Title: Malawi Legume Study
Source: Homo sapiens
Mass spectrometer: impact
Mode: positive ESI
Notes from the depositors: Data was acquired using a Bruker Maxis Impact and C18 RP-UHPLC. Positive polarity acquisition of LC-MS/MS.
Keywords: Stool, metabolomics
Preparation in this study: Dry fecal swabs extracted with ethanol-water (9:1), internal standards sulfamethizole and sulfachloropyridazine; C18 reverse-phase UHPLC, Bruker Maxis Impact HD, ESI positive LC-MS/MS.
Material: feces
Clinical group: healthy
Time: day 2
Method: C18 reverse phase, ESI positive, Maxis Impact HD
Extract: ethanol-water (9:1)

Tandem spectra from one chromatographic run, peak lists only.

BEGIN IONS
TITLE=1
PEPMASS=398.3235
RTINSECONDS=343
85.0300 18
107.0714 7
130.0467 7
196.1260 7
199.0507 7
210.8854 7
247.0643 8
264.1722 7
290.8984 9
294.1033 9
325.1552 9
348.8595 9
350.1819 9
373.2268 8
376.2006 7
378.1156 9
396.3057 66
398.3221 100
END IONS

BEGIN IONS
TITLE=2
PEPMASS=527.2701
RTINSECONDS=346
106.0469 12
137.0895 12
142.9377 100
235.0152 9
241.0554 14
299.1429 11
341.2642 10
341.3072 18
342.3063 25
343.3179 11
346.2627 9
354.2948 11
355.2992 11
366.1982 10
414.0457 11
418.9785 10
504.5583 12
525.3127 14
END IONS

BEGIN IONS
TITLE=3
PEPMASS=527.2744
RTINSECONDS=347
133.0813 6
142.9373 100
143.9371 9
144.9332 9
160.9489 9
173.1261 8
183.9329 6
222.1163 6
287.2459 6
339.2829 6
341.3003 30
342.3165 10
385.2737 8
421.2200 7
421.2740 13
449.2370 6
524.3650 7
527.2700 11
END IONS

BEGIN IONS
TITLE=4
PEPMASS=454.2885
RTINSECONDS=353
121.0958 6
184.0695 6
198.0529 5
242.2866 6
282.2838 12
284.2946 6
299.1176 5
312.7152 6
313.2736 100
314.2737 15
343.9757 5
393.2407 16
397.2559 9
434.9296 5
436.2770 11
437.2714 6
452.3043 6
454.2903 28
END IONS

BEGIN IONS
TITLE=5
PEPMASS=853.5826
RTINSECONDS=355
161.1347 4
170.8630 4
274.0242 7
283.8944 5
291.0872 5
337.6960 5
386.3413 4
388.1630 4
426.6509 4
474.7624 4
563.3129 4
582.4515 4
590.5324 4
611.0741 5
643.0120 4
691.2725 4
692.7474 4
853.5774 100
END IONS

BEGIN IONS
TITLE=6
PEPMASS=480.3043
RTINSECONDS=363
118.0835 12
123.1188 8
215.9971 9
216.0606 12
267.0506 8
308.0872 10
308.3013 11
339.2871 100
340.2921 17
357.2338 10
383.1730 11
434.2307 10
441.1996 9
462.2975 15
477.2780 22
478.2658 12
478.3341 9
480.3062 48
END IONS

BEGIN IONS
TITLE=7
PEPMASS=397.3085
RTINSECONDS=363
85.0285 100
86.0987 13
95.0799 11
135.1137 22
135.1418 14
149.1282 17
149.9397 15
161.1293 22
163.1464 16
167.1641 13
337.2084 12
342.2303 16
343.2365 15
366.2560 12
366.9966 15
383.3855 13
387.3648 13
395.3132 12
END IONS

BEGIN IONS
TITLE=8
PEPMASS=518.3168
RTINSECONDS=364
104.1070 40
146.9836 23
184.0710 73
215.0633 6
239.2403 8
242.2856 21
253.2690 6
281.8321 8
313.2783 17
374.0993 6
381.2662 7
457.7764 8
459.2474 78
460.2487 32
478.5468 7
515.3189 10
515.8080 10
518.3165 100
END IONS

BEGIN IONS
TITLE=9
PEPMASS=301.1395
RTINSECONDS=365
125.9855 4
145.0957 5
149.1295 3
197.1094 4
210.9678 3
242.0614 11
242.2852 5
243.0816 4
255.9487 4
272.7665 3
272.9674 4
282.2723 5
283.1705 5
299.1342 4
301.1381 100
END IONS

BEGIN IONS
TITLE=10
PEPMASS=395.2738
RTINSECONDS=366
81.0692 2
85.0278 6
89.0609 2
132.1004 4
133.0617 4
136.1258 3
145.1032 3
155.0028 3
214.9360 3
232.0537 3
240.0454 5
297.1721 4
302.0413 3
303.1979 3
343.1292 3
354.2024 5
379.3086 3
395.2744 100
END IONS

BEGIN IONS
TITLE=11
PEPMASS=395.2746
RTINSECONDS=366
85.0284 6
89.0599 6
97.0996 3
104.1063 3
122.0212 3
145.0416 3
188.0506 3
230.0172 3
256.0076 3
266.0650 4
290.8376 3
293.1628 3
298.1682 3
337.1778 3
339.2241 4
367.1154 3
371.2072 4
395.2753 100
END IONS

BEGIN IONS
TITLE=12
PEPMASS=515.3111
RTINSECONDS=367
104.1054 67
140.0685 5
146.9800 12
184.0714 8
212.0531 4
240.1025 4
313.2715 18
314.2702 8
334.9565 4
376.0178 3
419.2597 4
449.1918 3
459.2452 83
460.2487 18
478.2481 3
478.3104 5
485.7750 4
515.3120 100
END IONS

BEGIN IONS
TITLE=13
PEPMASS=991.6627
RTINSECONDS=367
104.1067 26
125.0003 3
168.0480 4
184.0723 55
185.0799 6
259.1095 3
267.1181 3
459.2431 5
478.3326 4
496.2561 9
496.3368 100
497.3384 21
498.3443 4
500.7849 3
518.3186 12
604.6099 4
925.0789 5
991.6629 57
END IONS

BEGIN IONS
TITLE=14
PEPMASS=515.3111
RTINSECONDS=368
86.0978 7
104.1057 72
140.0707 7
146.9816 16
162.9475 4
163.0156 4
181.0193 4
184.0740 9
210.9661 4
313.2709 23
459.1851 8
459.2436 100
460.2518 16
461.2513 6
478.2581 5
478.3219 9
513.2932 5
515.3103 84
END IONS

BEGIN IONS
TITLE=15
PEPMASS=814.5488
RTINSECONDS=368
86.0944 3
104.1055 17
105.1105 2
146.9777 4
184.0722 8
313.2699 10
314.2813 2
353.2043 2
459.2451 35
460.2491 11
496.3364 3
515.2531 2
515.3163 5
518.3187 100
519.3194 26
520.3239 9
552.5233 2
553.5337 2
END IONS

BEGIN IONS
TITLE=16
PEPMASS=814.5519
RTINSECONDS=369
104.1061 8
146.9817 5
184.0713 8
313.2743 2
357.1712 2
449.1647 2
459.0233 2
459.2454 25
460.2410 3
515.3058 2
517.3192 2
518.1837 2
518.3181 100
519.2632 3
519.3206 22
520.3334 5
781.6577 2
812.5663 2
END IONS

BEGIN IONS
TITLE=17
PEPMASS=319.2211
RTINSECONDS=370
83.0820 3
106.0341 3
109.1038 2
137.1332 3
139.0300 3
141.0036 3
184.0723 11
185.0806 2
240.0642 2
273.2621 2
276.1183 2
277.1476 3
278.2816 2
285.7651 3
300.0138 2
303.1486 3
317.0113 2
319.2239 100
END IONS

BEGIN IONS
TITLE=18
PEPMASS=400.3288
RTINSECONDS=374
85.0282 100
133.9685 17
137.0645 12
169.0904 10
172.9492 14
189.0887 11
192.1080 9
226.8536 12
292.9414 11
296.3039 13
315.9670 12
318.2870 11
331.0741 12
335.8693 11
341.2645 40
380.0702 9
398.2720 9
398.3237 45
END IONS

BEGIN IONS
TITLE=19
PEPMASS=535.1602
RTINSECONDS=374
276.0890 7
329.0764 7
348.0292 26
349.0346 8
350.0288 22
351.0263 5
352.0362 5
387.0048 10
388.0125 6
458.0846 20
472.0918 5
514.1465 90
515.1453 38
516.1434 14
517.1473 9
532.1544 100
533.1561 49
535.1609 7
END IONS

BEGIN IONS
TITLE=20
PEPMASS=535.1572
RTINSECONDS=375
253.1313 6
292.1052 5
348.0268 20
349.0278 7
350.0268 20
351.0346 7
352.0377 7
387.0095 6
458.0794 19
459.0827 8
472.0995 5
514.1448 74
515.1483 47
516.1429 18
517.1434 6
532.1544 100
533.1552 57
535.1532 6
END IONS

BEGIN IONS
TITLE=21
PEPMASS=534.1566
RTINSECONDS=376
314.0695 4
328.0806 4
329.0761 6
347.0343 6
348.0291 15
349.0314 15
350.0273 15
386.0171 5
387.0072 5
457.0878 6
458.0834 11
513.1504 38
514.1452 75
515.1493 20
516.1390 10
531.1595 43
532.1554 100
534.1531 12
END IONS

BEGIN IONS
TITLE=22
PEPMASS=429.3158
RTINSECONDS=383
79.0524 6
83.0479 5
85.0278 9
85.0940 6
111.1148 5
121.1060 5
144.0995 6
255.1511 6
266.2548 6
313.2369 5
340.2159 9
381.1395 7
381.4603 5
386.3592 7
414.3091 6
426.3570 11
427.3615 28
429.3160 100
END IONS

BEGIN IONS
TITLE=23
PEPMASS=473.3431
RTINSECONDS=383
85.0289 13
95.0816 7
99.0781 11
115.0545 8
143.9362 9
163.0742 7
175.1358 7
233.1846 7
266.2786 7
346.2570 7
373.2280 11
432.7102 7
434.0031 10
435.2706 7
458.2197 7
470.3308 7
470.8159 7
473.3474 100
END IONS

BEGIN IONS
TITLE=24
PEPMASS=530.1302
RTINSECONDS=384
276.0920 11
277.0980 8
327.0797 13
346.0292 38
347.0331 9
348.0303 25
349.0325 8
350.0432 8
383.0120 8
385.0094 7
454.0879 15
456.0842 11
510.1494 71
511.1531 24
512.1473 70
513.1498 22
514.1444 18
528.1599 100
END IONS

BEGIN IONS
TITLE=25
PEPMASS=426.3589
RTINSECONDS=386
84.9725 3
85.0268 14
103.9779 4
137.1299 4
139.1086 3
145.1048 4
153.1301 4
185.0049 4
223.0148 3
289.0578 3
322.8591 3
355.1633 3
355.2147 4
387.7993 3
404.7794 4
410.1233 3
424.3437 13
426.3533 100
END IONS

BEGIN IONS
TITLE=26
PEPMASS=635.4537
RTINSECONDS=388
197.0848 3
321.2372 6
337.0686 3
337.1032 37
337.2074 26
338.1135 6
338.2127 4
339.1078 3
339.1309 3
339.2091 3
343.2204 7
355.2146 100
356.2187 20
357.2154 6
373.2245 66
374.2307 18
633.3573 7
635.4538 84
END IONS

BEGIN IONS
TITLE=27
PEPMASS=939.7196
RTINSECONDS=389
343.2211 100
344.2242 20
345.2274 3
355.2148 1
356.2173 1
373.2250 1
374.2286 1
635.4553 1
636.4569 3
637.4594 3
639.4436 1
641.4714 26
642.4749 10
643.4749 2
END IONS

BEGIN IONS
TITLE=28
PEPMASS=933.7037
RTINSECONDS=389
337.2038 10
338.2061 3
343.2215 55
344.2228 3
355.2148 46
356.2184 10
357.2174 1
373.2249 31
374.2279 6
375.2314 1
635.4540 100
636.4574 41
637.4596 8
639.4470 2
641.4705 7
END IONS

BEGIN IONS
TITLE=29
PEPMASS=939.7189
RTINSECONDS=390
343.2209 100
344.2237 19
345.2282 2
355.2158 2
356.2156 1
373.2244 1
374.2276 1
636.4579 3
637.4578 3
639.4434 1
641.4705 25
642.4727 10
643.4793 2
END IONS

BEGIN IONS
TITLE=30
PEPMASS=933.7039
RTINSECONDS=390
337.2046 11
338.2087 3
343.2209 58
344.2228 2
355.2144 50
356.2175 10
357.2249 2
359.2077 1
373.2254 33
374.2284 7
635.4537 100
636.4578 36
637.4605 9
638.4573 2
639.4464 1
641.4730 6
END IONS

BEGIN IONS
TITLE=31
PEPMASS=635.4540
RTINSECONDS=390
130.0827 3
213.0791 4
264.2789 3
335.2222 3
336.1452 4
337.1032 38
337.2015 19
338.1032 7
355.1557 3
355.2151 100
356.2168 17
373.2263 60
374.2314 18
456.3064 3
621.3574 3
632.3859 3
633.3480 7
635.4539 71
END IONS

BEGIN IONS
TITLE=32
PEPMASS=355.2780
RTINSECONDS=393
95.0156 12
121.0982 10
133.0977 8
135.0804 11
149.0731 6
158.0405 10
189.1654 7
231.1415 7
275.1193 6
299.1401 9
312.9143 6
313.2961 10
314.2910 8
324.3315 8
328.8928 6
331.2980 21
351.0170 7
355.2818 100
END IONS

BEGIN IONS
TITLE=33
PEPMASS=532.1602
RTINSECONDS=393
276.0916 5
327.0804 5
329.0791 5
346.0306 12
347.0357 10
348.0293 23
349.0342 5
350.0421 7
385.0123 10
456.0847 9
511.1543 17
512.1478 71
513.1532 24
514.1454 24
515.1473 6
529.1655 19
530.1587 100
532.1555 29
END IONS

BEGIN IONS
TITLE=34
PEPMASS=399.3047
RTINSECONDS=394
85.0283 47
86.0336 4
103.0735 5
107.0887 4
122.0278 4
133.0647 9
144.1008 4
199.0825 5
201.1657 4
258.2580 4
301.0228 4
331.2174 4
341.2677 10
359.0081 4
367.1838 5
374.2233 5
392.2717 4
399.3084 100
END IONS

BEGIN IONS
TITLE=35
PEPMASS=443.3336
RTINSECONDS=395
82.9419 2
120.0803 12
131.0828 4
132.0103 3
165.0932 3
166.0903 3
177.0221 3
237.1366 2
243.1415 3
263.2326 2
331.8692 2
373.2303 2
389.1730 2
400.3220 6
440.3208 2
440.3788 3
441.3881 6
443.3337 100
END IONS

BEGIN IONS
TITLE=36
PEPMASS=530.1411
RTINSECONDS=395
276.0927 10
327.0786 12
346.0303 38
347.0347 10
348.0304 25
349.0324 7
350.0401 8
383.0152 10
385.0113 11
454.0861 12
456.0855 10
510.1503 75
511.1514 24
512.1484 63
513.1516 22
514.1462 18
515.1490 6
528.1609 100
END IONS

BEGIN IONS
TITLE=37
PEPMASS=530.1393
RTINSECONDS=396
276.0910 9
312.0673 6
327.0790 12
346.0296 34
347.0337 9
348.0327 22
350.0343 5
383.0130 10
385.0127 7
454.0864 10
456.0877 11
510.1505 70
511.1547 23
512.1479 60
513.1508 21
514.1459 21
515.1500 6
528.1611 100
END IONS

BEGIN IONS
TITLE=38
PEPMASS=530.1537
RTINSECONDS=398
276.0919 11
327.0819 13
346.0296 34
347.0336 10
348.0298 23
349.0381 6
350.0376 9
383.0139 8
385.0145 7
454.0900 13
456.0852 11
510.1504 78
511.1543 20
512.1485 69
513.1509 20
514.1440 20
528.1602 100
530.1578 93
END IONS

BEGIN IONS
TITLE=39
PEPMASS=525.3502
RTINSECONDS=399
276.0930 8
278.1094 6
312.0653 6
313.0776 5
327.0793 11
340.0871 4
346.0294 37
347.0330 8
348.0385 16
383.0127 13
454.0843 14
455.0900 5
456.0846 7
468.1017 4
510.1505 100
511.1539 21
512.1471 22
525.3504 7
END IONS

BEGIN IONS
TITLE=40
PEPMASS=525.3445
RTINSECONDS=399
184.0726 7
276.0915 12
278.1079 9
327.0805 8
340.0880 6
341.3044 8
346.0292 47
347.0345 5
348.0398 14
349.0469 5
383.0118 8
383.1437 5
454.0887 22
456.0838 6
510.1510 100
511.1562 18
512.1512 27
525.3502 15
END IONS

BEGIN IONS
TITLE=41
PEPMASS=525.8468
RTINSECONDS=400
89.0565 7
184.0722 19
276.0931 8
310.0522 9
327.0842 13
327.2006 13
341.3008 10
346.0286 50
347.0339 16
348.0442 9
350.0474 8
383.0152 20
454.0853 16
456.0829 7
510.1522 100
511.1496 19
512.1478 24
525.8531 10
END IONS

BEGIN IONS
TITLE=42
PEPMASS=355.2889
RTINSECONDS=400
75.0221 52
83.0827 50
97.0809 50
184.0542 39
232.1218 36
245.2244 100
270.1455 36
274.1527 41
286.0395 44
287.2217 69
292.2746 48
313.3062 50
314.2940 38
331.3009 80
349.3365 41
352.3904 44
353.1614 41
353.1925 38
END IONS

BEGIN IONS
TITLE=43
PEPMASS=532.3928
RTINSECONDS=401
327.0912 7
346.0325 15
347.0339 7
348.0300 33
349.0356 9
350.0400 10
385.0114 16
387.0098 8
456.0830 13
511.1362 7
511.1655 14
512.1493 96
512.2903 6
513.1577 22
514.1472 21
529.1653 17
530.1570 100
532.3862 56
END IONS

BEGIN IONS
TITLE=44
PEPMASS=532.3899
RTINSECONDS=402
104.1024 11
264.0475 11
346.0384 22
348.0294 47
363.0484 12
364.0563 12
373.2210 12
456.0843 11
470.1054 11
511.1429 12
512.1483 96
513.1498 48
514.1351 35
514.1813 16
529.1661 22
530.1545 100
530.3661 30
532.3870 98
END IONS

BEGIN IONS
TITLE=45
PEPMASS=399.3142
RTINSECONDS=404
89.0586 3
95.0869 2
161.0389 2
173.0794 2
181.1063 2
217.1014 3
229.0327 2
238.7329 3
250.0999 2
253.0039 2
284.1877 2
335.1874 2
338.1247 2
341.2480 2
353.0642 2
359.6986 2
397.3167 3
399.3086 100
END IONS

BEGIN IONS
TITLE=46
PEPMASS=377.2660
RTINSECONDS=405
97.0994 10
131.0859 8
133.0862 15
166.0264 6
189.1525 5
195.1196 31
196.1232 6
201.1019 6
211.9678 5
226.9557 5
327.2692 8
330.2481 5
341.1813 6
343.6977 6
359.2922 6
368.1951 12
375.2987 5
377.2629 100
END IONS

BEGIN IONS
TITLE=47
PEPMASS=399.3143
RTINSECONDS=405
85.0283 100
169.1069 12
176.9952 11
191.9109 12
193.0027 10
203.9176 10
205.1228 11
213.1001 12
245.9351 13
337.0987 14
337.8702 11
339.2375 11
341.2595 11
352.2453 14
356.2167 11
375.8100 10
379.2256 11
397.4622 10
END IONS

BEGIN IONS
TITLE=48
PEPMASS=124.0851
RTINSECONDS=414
83.0624 12
124.0860 100
END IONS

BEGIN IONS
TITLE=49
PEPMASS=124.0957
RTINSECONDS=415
83.0590 100
115.9515 29
END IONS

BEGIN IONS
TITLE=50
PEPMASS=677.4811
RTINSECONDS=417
184.0704 23
252.9944 5
263.9040 5
286.1248 5
302.1118 5
306.9397 5
326.3072 10
398.8044 7
492.7948 5
531.2930 5
536.5250 4
537.5088 9
538.5070 19
539.5344 6
599.4866 5
669.1827 5
675.5389 8
677.4777 100
END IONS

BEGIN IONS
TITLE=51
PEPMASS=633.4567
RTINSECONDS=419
82.9448 6
90.0642 6
126.0214 6
133.1044 5
143.0678 5
183.0765 7
199.1155 7
211.1303 6
242.1775 5
350.0222 5
367.2016 6
373.2162 5
417.2455 5
432.1953 5
495.4434 6
631.1475 6
631.3716 7
633.4603 100
END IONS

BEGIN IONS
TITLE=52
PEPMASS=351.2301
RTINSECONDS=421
107.0838 26
119.0804 34
121.0325 30
151.0608 30
164.9891 22
167.0234 19
183.0998 19
191.7746 26
264.2731 30
280.2704 29
281.1056 23
302.2091 38
331.2187 33
332.2077 21
333.2853 21
349.1210 36
349.2733 70
351.2334 100
END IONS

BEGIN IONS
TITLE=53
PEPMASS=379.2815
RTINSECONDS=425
85.0298 6
145.0541 6
155.0178 7
171.0373 4
181.0571 6
202.0544 5
264.2743 12
307.1485 4
312.9980 4
337.2060 11
350.1981 4
361.2099 5
361.3137 4
368.1980 5
377.1847 5
379.2788 100
END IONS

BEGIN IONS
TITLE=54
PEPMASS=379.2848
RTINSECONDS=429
113.1369 9
146.9944 8
152.1021 7
179.0871 7
222.0779 6
234.1095 5
239.0606 13
277.1094 6
321.2236 7
321.2475 6
335.1705 6
337.2075 11
349.1646 5
361.1841 7
377.0883 9
379.2804 100
END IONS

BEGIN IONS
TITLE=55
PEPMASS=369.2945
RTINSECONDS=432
85.0284 5
98.0561 6
105.0735 5
179.0209 7
195.1275 6
203.1794 5
205.1982 6
282.1104 6
283.1461 6
299.2573 7
310.1829 5
324.3245 12
350.2938 4
355.2784 6
369.2993 100
END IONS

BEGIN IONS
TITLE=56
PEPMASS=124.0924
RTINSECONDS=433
82.0778 62
83.0485 86
83.0613 100
END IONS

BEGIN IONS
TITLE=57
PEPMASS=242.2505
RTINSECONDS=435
123.1138 25
219.9741 17
225.0556 19
242.2517 100
END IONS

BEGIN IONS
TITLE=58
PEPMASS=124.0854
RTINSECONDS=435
84.0463 4
124.0870 100
END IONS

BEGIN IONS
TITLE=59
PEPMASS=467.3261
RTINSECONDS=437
123.1195 6
144.0783 7
154.9799 6
155.0183 10
158.0193 5
292.2720 6
294.3168 100
295.3204 24
296.1819 5
312.3259 27
313.3331 11
372.1543 5
393.3076 5
423.2547 5
425.2943 6
448.3188 13
449.3314 9
465.3147 5
END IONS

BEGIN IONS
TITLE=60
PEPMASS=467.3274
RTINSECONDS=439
83.0865 6
97.1014 5
146.0618 6
150.0953 5
155.0129 15
188.0687 15
205.1013 9
294.3174 100
295.3217 15
312.3221 16
313.3278 7
392.2981 20
423.2889 5
430.7391 6
448.3206 15
464.3316 7
465.2735 6
467.3267 36
END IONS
